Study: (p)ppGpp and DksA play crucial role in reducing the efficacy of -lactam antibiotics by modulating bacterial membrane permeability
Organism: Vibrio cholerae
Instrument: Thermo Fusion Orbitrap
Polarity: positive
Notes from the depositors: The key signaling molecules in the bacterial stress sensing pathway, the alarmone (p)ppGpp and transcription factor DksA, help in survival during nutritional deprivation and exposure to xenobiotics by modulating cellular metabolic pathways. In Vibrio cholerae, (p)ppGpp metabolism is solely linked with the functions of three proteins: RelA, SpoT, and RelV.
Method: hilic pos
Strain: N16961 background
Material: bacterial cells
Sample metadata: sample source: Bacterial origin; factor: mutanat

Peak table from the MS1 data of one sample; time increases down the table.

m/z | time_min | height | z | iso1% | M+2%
645.464 | 5.08 | 5.0e3 | - | - | -
950.242 | 5.08 | 4.6e3 | - | - | -
260.761 | 5.11 | 5.2e4 | - | - | -
320.717 | 5.11 | 4.0e4 | - | - | -
470.579 | 5.11 | 3.1e4 | - | - | -
318.720 | 5.11 | 2.9e4 | - | - | -
486.553 | 5.11 | 2.3e4 | - | - | -
115.087 | 5.11 | 2.3e4 | - | - | -
166.107 | 5.11 | 2.2e4 | - | - | -
544.512 | 5.11 | 2.0e4 | - | - | -
542.514 | 5.11 | 1.5e4 | - | - | -
560.486 | 5.11 | 1.5e4 | - | - | -
558.489 | 5.11 | 1.3e4 | - | - | -
225.196 | 5.11 | 1.2e4 | - | - | -
620.442 | 5.11 | 1.2e4 | - | - | -
528.538 | 5.11 | 1.2e4 | - | - | -
482.559 | 5.11 | 1.1e4 | - | - | -
224.793 | 5.11 | 9.0e3 | - | - | -
892.410 | 5.11 | 8.4e3 | - | - | -
192.175 | 5.11 | 7.9e3 | - | - | -
140.068 | 5.11 | 7.7e3 | - | - | -
376.678 | 5.11 | 7.5e3 | - | - | -
202.155 | 5.11 | 7.1e3 | - | - | -
474.574 | 5.11 | 7.0e3 | - | - | -
901.431 | 5.11 | 6.4e3 | - | - | -
263.249 | 5.11 | 5.9e3 | - | - | -
904.390 | 5.11 | 5.9e3 | - | - | -
416.616 | 5.11 | 5.2e3 | - | - | -
905.426 | 5.11 | 5.1e3 | - | - | -
911.342 | 5.11 | 4.9e3 | - | - | -
925.320 | 5.11 | 4.8e3 | - | - | -
153.127 | 5.11 | 4.6e3 | - | - | -
235.190 | 5.11 | 4.6e3 | - | - | -
334.693 | 5.14 | 4.0e4 | - | - | -
219.134 | 5.14 | 2.9e4 | - | - | -
246.784 | 5.14 | 2.7e4 | - | - | -
244.787 | 5.14 | 2.4e4 | - | - | -
96.922 | 5.14 | 2.0e4 | - | - | -
452.608 | 5.14 | 1.4e4 | - | - | -
618.445 | 5.14 | 1.1e4 | - | - | -
446.591 | 5.14 | 1.1e4 | - | - | -
616.447 | 5.14 | 1.0e4 | - | - | -
134.118 | 5.14 | 1.0e4 | - | - | -
141.102 | 5.14 | 9.7e3 | - | - | -
448.588 | 5.14 | 8.5e3 | - | - | -
530.535 | 5.14 | 7.9e3 | - | - | -
296.729 | 5.14 | 7.4e3 | - | - | -
292.994 | 5.14 | 7.2e3 | - | - | -
883.460 | 5.14 | 7.1e3 | - | - | -
540.517 | 5.14 | 6.8e3 | - | - | -
924.358 | 5.14 | 6.5e3 | - | - | -
300.723 | 5.14 | 6.4e3 | - | - | -
432.614 | 5.14 | 6.1e3 | - | - | -
867.486 | 5.14 | 5.6e3 | - | - | -
948.246 | 5.14 | 5.6e3 | - | - | -
890.413 | 5.14 | 5.6e3 | - | - | -
269.211 | 5.14 | 5.3e3 | - | - | -
922.361 | 5.14 | 5.3e3 | - | - | -
370.661 | 5.14 | 5.2e3 | - | - | -
899.434 | 5.14 | 4.8e3 | - | - | -
229.155 | 5.17 | 4.7e4 | - | - | -
396.647 | 5.17 | 2.9e4 | - | - | -
484.556 | 5.17 | 2.2e4 | - | - | -
159.113 | 5.17 | 1.8e4 | - | - | -
286.176 | 5.17 | 1.8e4 | - | - | -
226.191 | 5.17 | 1.6e4 | - | - | -
378.675 | 5.17 | 1.5e4 | - | - | -
298.726 | 5.17 | 1.0e4 | - | - | -
526.541 | 5.17 | 9.1e3 | - | - | -
372.658 | 5.17 | 8.4e3 | - | - | -
374.656 | 5.17 | 7.9e3 | - | - | -
580.479 | 5.17 | 7.2e3 | - | - | -
182.058 | 5.17 | 7.1e3 | - | - | -
306.740 | 5.17 | 7.0e3 | - | - | -
600.473 | 5.17 | 6.8e3 | - | - | -
172.851 | 5.17 | 6.1e3 | - | - | -
495.601 | 5.17 | 6.0e3 | - | - | -
520.524 | 5.17 | 6.0e3 | - | - | -
654.412 | 5.17 | 5.8e3 | - | - | -
423.666 | 5.17 | 5.2e3 | - | - | -
596.454 | 5.17 | 5.2e3 | - | - | -
389.095 | 5.17 | 4.7e3 | - | - | -
481.400 | 5.20 | 6.2e4 | 1 | 36 | -
176.139 | 5.20 | 5.8e4 | - | - | -
189.890 | 5.20 | 1.1e4 | - | - | -
222.796 | 5.20 | 9.6e3 | - | - | -
260.161 | 5.20 | 8.6e3 | - | - | -
248.956 | 5.20 | 7.6e3 | - | - | -
191.887 | 5.20 | 6.9e3 | - | - | -
186.160 | 5.23 | 3.3e4 | - | - | -
133.032 | 5.23 | 2.8e4 | - | - | -
113.107 | 5.23 | 2.3e4 | - | - | -
102.037 | 5.23 | 1.8e4 | - | - | -
233.150 | 5.23 | 1.4e4 | - | - | -
172.170 | 5.23 | 1.2e4 | - | - | -
280.899 | 5.26 | 1.9e4 | - | - | -
394.785 | 5.26 | 1.9e4 | - | - | -
148.043 | 5.26 | 1.7e4 | - | - | -
396.902 | 5.26 | 1.7e4 | - | - | -
470.715 | 5.26 | 1.1e4 | - | - | -
